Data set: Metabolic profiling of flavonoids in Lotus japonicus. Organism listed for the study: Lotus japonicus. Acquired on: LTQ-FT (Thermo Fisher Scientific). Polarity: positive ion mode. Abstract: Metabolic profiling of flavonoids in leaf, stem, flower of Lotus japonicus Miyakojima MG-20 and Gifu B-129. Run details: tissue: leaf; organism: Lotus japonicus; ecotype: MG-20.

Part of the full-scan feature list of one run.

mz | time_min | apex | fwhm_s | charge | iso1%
460.145 | 34.18 | 3.0e4 | 9 | 1 | 22
376.038 | 34.28 | 3.2e4 | 10 | - | -
741.223 | 34.61 | 3.0e5 | 7 | 1 | 34
763.205 | 34.61 | 3.1e4 | 7 | 1 | 36
271.188 | 34.71 | 3.0e4 | 38 | - | -
933.265 | 34.73 | 8.5e4 | 14 | 1 | 55
565.155 | 34.76 | 1.8e6 | 10 | 1 | 26
1151.284 | 34.76 | 2.2e5 | 9 | 1 | 59
282.578 | 34.76 | 1.8e5 | 9 | 2 | 19
587.137 | 34.76 | 1.5e5 | 12 | 1 | 28
282.575 | 34.76 | 7.6e4 | 9 | 2 | 45
584.128 | 34.76 | 3.8e4 | 9 | 2 | 58
866.202 | 34.76 | 3.8e4 | 8 | 2 | 85
433.113 | 34.78 | 7.6e4 | 10 | 1 | 25
565.144 | 34.79 | 1.8e5 | 10 | 1 | 32
446.166 | 34.86 | 2.7e4 | 9 | 1 | 22
595.166 | 34.87 | 3.8e4 | 12 | 1 | 32
271.188 | 34.87 | 3.3e4 | 27 | - | -
681.166 | 34.98 | 4.1e4 | 9 | 1 | 32
786.302 | 35.01 | 1.6e5 | 10 | 1 | 36
751.265 | 35.01 | 9.6e4 | 10 | 1 | 37
791.257 | 35.01 | 8.4e4 | 9 | 1 | 36
376.038 | 35.01 | 3.5e4 | 53 | - | -
769.276 | 35.01 | 3.5e4 | 10 | 1 | 34
521.223 | 35.04 | 3.7e4 | 8 | 1 | 24
561.215 | 35.04 | 2.8e4 | 10 | 1 | 25
556.260 | 35.08 | 4.1e4 | 9 | 1 | 23
933.265 | 35.13 | 6.0e4 | 8 | 1 | 45
741.223 | 35.19 | 3.4e5 | 8 | 1 | 37
763.205 | 35.19 | 9.2e4 | 9 | 1 | 37
433.113 | 35.19 | 2.7e4 | 9 | 1 | 21
297.097 | 35.23 | 5.4e4 | 13 | 1 | 15
811.417 | 35.24 | 4.3e4 | 161 | 1 | 13
464.115 | 35.24 | 3.0e4 | 15 | 2 | 39
927.222 | 35.24 | 2.9e4 | 17 | - | -
271.188 | 35.26 | 3.0e4 | 12 | 1 | 20
612.160 | 35.28 | 2.8e4 | 14 | 2 | 71
1003.327 | 35.28 | 2.7e4 | 14 | 1 | 45
695.145 | 35.31 | 8.1e4 | 10 | 1 | 33
565.155 | 35.36 | 8.9e4 | 9 | 1 | 28
655.100 | 35.38 | 3.0e4 | 17 | 1 | 29
647.106 | 35.39 | 3.3e4 | 17 | 1 | 34
599.197 | 35.53 | 6.2e4 | 9 | 1 | 23
227.055 | 35.64 | 3.0e4 | 7 | 3 | 31
227.056 | 35.64 | 3.0e4 | 7 | 3 | 31
1127.334 | 35.64 | 2.9e4 | 11 | 1 | 45
681.165 | 35.66 | 1.4e6 | 10 | 1 | 31
703.148 | 35.66 | 1.7e5 | 10 | 1 | 32
340.583 | 35.66 | 1.3e5 | 8 | 2 | 25
340.580 | 35.66 | 4.9e4 | 9 | 2 | 67
1383.306 | 35.68 | 4.8e4 | 8 | 1 | 61
227.057 | 35.68 | 3.1e4 | 8 | 3 | 30
271.188 | 35.68 | 3.0e4 | 30 | - | -
640.223 | 35.70 | 3.0e4 | 13 | 1 | 29
374.144 | 35.73 | 4.1e4 | 11 | 1 | 20
492.244 | 35.88 | 4.9e4 | 10 | 1 | 22
376.038 | 35.90 | 3.4e4 | 9 | - | -
1125.683 | 35.95 | 3.4e4 | 167 | 1 | 28
849.241 | 36.01 | 4.5e4 | 13 | 1 | 53
827.260 | 36.05 | 1.4e5 | 13 | 1 | 39
271.188 | 36.08 | 3.1e4 | 20 | 1 | 15
1127.333 | 36.18 | 4.4e4 | 11 | - | -
492.235 | 36.33 | 3.4e4 | 5 | 1 | 22
492.244 | 36.38 | 3.4e5 | 11 | 1 | 22
492.236 | 36.38 | 4.2e4 | 7 | 1 | 18
971.408 | 36.38 | 3.6e4 | 9 | 1 | 44
497.199 | 36.40 | 2.5e5 | 10 | 1 | 25
475.217 | 36.40 | 5.3e4 | 11 | 1 | 28
731.230 | 36.40 | 2.8e4 | 10 | 2 | 84
855.236 | 36.42 | 3.0e4 | 10 | 1 | 48
746.236 | 36.42 | 2.9e4 | 9 | 2 | 73
810.414 | 36.43 | 1.1e5 | 162 | - | -
327.107 | 36.43 | 1.1e5 | 11 | 1 | 16
823.299 | 36.43 | 3.3e4 | 9 | 1 | 38
609.280 | 36.45 | 1.9e5 | 161 | 1 | 38
645.179 | 36.45 | 3.8e4 | 11 | 1 | 32
1019.265 | 36.47 | 5.0e4 | 9 | 1 | 44
319.079 | 36.48 | 3.4e4 | 11 | 1 | 16
810.916 | 36.50 | 9.5e4 | 161 | - | -
677.116 | 36.50 | 3.9e4 | 14 | - | -
681.166 | 36.55 | 5.5e4 | 10 | 1 | 36
647.106 | 36.58 | 4.0e4 | 10 | 1 | 35
297.097 | 36.61 | 5.8e4 | 7 | 1 | 12
631.133 | 36.61 | 2.9e4 | 11 | 1 | 35
897.242 | 36.66 | 3.4e4 | 5 | 1 | 47
1176.809 | 36.68 | 3.7e4 | 6 | 2 | 86
271.188 | 36.68 | 3.2e4 | 21 | 1 | 18
814.988 | 36.71 | 4.2e4 | 19 | 1 | 46
289.590 | 36.71 | 3.6e4 | 4 | 2 | 26
818.982 | 36.71 | 2.8e4 | 18 | 1 | 35
601.153 | 36.74 | 1.4e5 | 25 | - | -
871.286 | 36.74 | 1.0e5 | 11 | 1 | 51
216.557 | 36.74 | 5.0e4 | 5 | 2 | 19
378.035 | 36.74 | 4.0e4 | 146 | 1 | 18
433.113 | 36.76 | 8.0e5 | 14 | 1 | 21
290.085 | 36.76 | 1.1e5 | 15 | 2 | 18
376.038 | 36.76 | 4.0e4 | 108 | - | -
579.170 | 36.77 | 1.2e7 | 14 | 1 | 21
289.585 | 36.77 | 1.3e6 | 12 | 2 | 17
1158.337 | 36.77 | 4.6e4 | 18 | - | -
725.229 | 36.79 | 4.3e5 | 14 | 1 | 37
289.583 | 36.79 | 4.0e5 | 15 | 2 | 59
1179.316 | 36.79 | 2.6e5 | 21 | - | -
216.556 | 36.79 | 5.2e4 | 9 | 2 | 18
602.156 | 36.79 | 4.0e4 | 24 | - | -
1017.344 | 36.79 | 3.8e4 | 10 | 1 | 47
579.193 | 36.82 | 3.4e4 | 7 | - | -
287.055 | 36.82 | 3.1e4 | 12 | - | -
235.180 | 36.82 | 3.0e4 | 41 | - | -
1157.334 | 36.83 | 6.6e4 | 18 | - | -
289.590 | 36.83 | 6.5e4 | 5 | 1 | 17
1180.319 | 36.90 | 1.5e5 | 21 | 1 | 36
1176.307 | 36.91 | 4.5e4 | 9 | 2 | 112
1211.253 | 36.91 | 3.3e4 | 10 | 1 | 51
887.226 | 36.93 | 6.1e4 | 10 | 2 | 93
618.658 | 36.93 | 3.3e4 | 9 | 2 | 63
271.188 | 36.93 | 3.1e4 | 9 | 1 | 15
949.260 | 36.99 | 7.1e4 | 9 | 1 | 48
271.188 | 37.01 | 3.3e4 | 9 | 1 | 19
271.188 | 37.13 | 3.0e4 | 11 | - | -
800.260 | 37.16 | 4.3e4 | 9 | 1 | 37
786.302 | 37.20 | 5.3e4 | 9 | 1 | 36
751.265 | 37.20 | 4.7e4 | 8 | 1 | 33
791.257 | 37.20 | 3.0e4 | 9 | 1 | 35
271.188 | 37.35 | 2.9e4 | 19 | 1 | 17
756.270 | 37.48 | 5.1e4 | 10 | 1 | 38
721.233 | 37.48 | 4.3e4 | 9 | 1 | 35
667.297 | 37.57 | 4.9e4 | 9 | 1 | 31
271.188 | 37.63 | 3.0e4 | 7 | - | -
349.089 | 37.70 | 3.6e4 | 7 | 1 | 17
327.107 | 37.72 | 9.3e4 | 7 | 1 | 14
691.154 | 37.72 | 4.1e4 | 10 | 1 | 29
707.127 | 37.73 | 4.8e4 | 10 | 1 | 34
715.121 | 37.73 | 2.7e4 | 10 | 1 | 35
433.113 | 37.77 | 6.2e4 | 15 | 1 | 25
863.257 | 37.78 | 2.9e5 | 15 | 1 | 43
841.275 | 37.80 | 1.0e6 | 14 | 1 | 40
420.638 | 37.80 | 9.1e4 | 14 | 2 | 38
420.633 | 37.80 | 4.0e4 | 14 | 2 | 39
376.038 | 37.83 | 3.5e4 | 42 | - | -
955.304 | 37.85 | 4.4e4 | 9 | 1 | 42
950.349 | 37.85 | 3.0e4 | 9 | 1 | 51
667.297 | 38.01 | 4.1e4 | 11 | 1 | 36
271.188 | 38.24 | 3.4e4 | 61 | - | -
967.933 | 38.63 | 3.0e4 | 23 | - | -
376.038 | 38.66 | 3.7e4 | 18 | - | -
884.281 | 38.71 | 5.7e4 | 8 | 1 | 42
847.193 | 38.73 | 6.0e4 | 18 | - | -
847.068 | 38.74 | 6.3e4 | 20 | - | -
846.942 | 38.74 | 6.1e4 | 18 | 2 | 63
635.254 | 38.74 | 4.7e4 | 8 | 1 | 29
846.817 | 38.74 | 3.4e4 | 19 | 2 | 163
968.076 | 38.74 | 3.2e4 | 18 | - | -
967.790 | 38.78 | 2.9e4 | 19 | - | -
667.297 | 38.84 | 4.1e5 | 10 | 1 | 37
333.649 | 38.84 | 3.1e4 | 9 | 2 | 27
689.279 | 38.86 | 1.2e5 | 9 | 1 | 38
624.228 | 38.89 | 1.5e5 | 10 | 1 | 32
879.128 | 38.89 | 5.1e4 | 13 | 1 | 38
376.038 | 38.89 | 3.6e4 | 51 | 1 | 15
440.068 | 38.89 | 3.1e4 | 13 | 2 | 49
629.184 | 38.91 | 1.0e5 | 10 | 1 | 30
580.097 | 38.91 | 9.3e4 | 11 | 2 | 60
583.106 | 38.91 | 3.1e4 | 12 | 1 | 28
589.191 | 38.94 | 1.5e5 | 10 | 1 | 29
559.181 | 38.94 | 3.0e4 | 9 | 1 | 30
720.126 | 38.94 | 2.8e4 | 9 | 2 | 88
378.035 | 38.96 | 3.6e4 | 144 | - | -
615.043 | 38.96 | 3.6e4 | 13 | 1 | 32
519.207 | 38.97 | 1.9e5 | 13 | 1 | 23
536.233 | 38.97 | 1.6e5 | 15 | 1 | 24
853.184 | 38.97 | 4.4e4 | 12 | 1 | 50
861.178 | 38.97 | 3.3e4 | 11 | 1 | 39
541.189 | 38.99 | 1.3e5 | 14 | 1 | 27
853.275 | 39.07 | 3.9e4 | 9 | 1 | 45
490.228 | 39.15 | 3.3e4 | 12 | 1 | 23
667.297 | 39.30 | 3.8e5 | 9 | 1 | 34
689.279 | 39.30 | 9.4e4 | 10 | 1 | 37
880.132 | 39.30 | 3.2e4 | 15 | - | -
578.150 | 39.32 | 5.9e4 | 11 | 1 | 26
583.106 | 39.32 | 5.2e4 | 11 | 1 | 27
615.043 | 39.32 | 4.3e4 | 13 | 1 | 28
720.126 | 39.32 | 2.9e4 | 11 | 2 | 78
580.097 | 39.35 | 9.7e4 | 12 | 2 | 48
823.263 | 39.35 | 3.9e4 | 10 | 1 | 37
599.071 | 39.37 | 4.2e4 | 18 | 1 | 34
814.987 | 39.38 | 3.2e4 | 20 | 1 | 33
879.128 | 39.40 | 7.1e4 | 16 | - | -
711.176 | 39.40 | 3.1e4 | 12 | 1 | 34
895.100 | 39.40 | 3.0e4 | 12 | 1 | 41
746.307 | 39.62 | 1.4e5 | 8 | 1 | 30
711.270 | 39.62 | 8.4e4 | 9 | 1 | 36
751.262 | 39.62 | 7.8e4 | 9 | 1 | 32
667.297 | 39.65 | 9.2e4 | 10 | 1 | 34
376.038 | 39.69 | 3.7e4 | 53 | - | -
271.188 | 39.69 | 2.8e4 | 16 | - | -
453.175 | 39.82 | 4.2e4 | 9 | 1 | 21
997.310 | 39.96 | 7.7e4 | 12 | - | -
700.244 | 40.01 | 5.9e4 | 9 | 1 | 35
271.188 | 40.03 | 2.8e4 | 14 | - | -
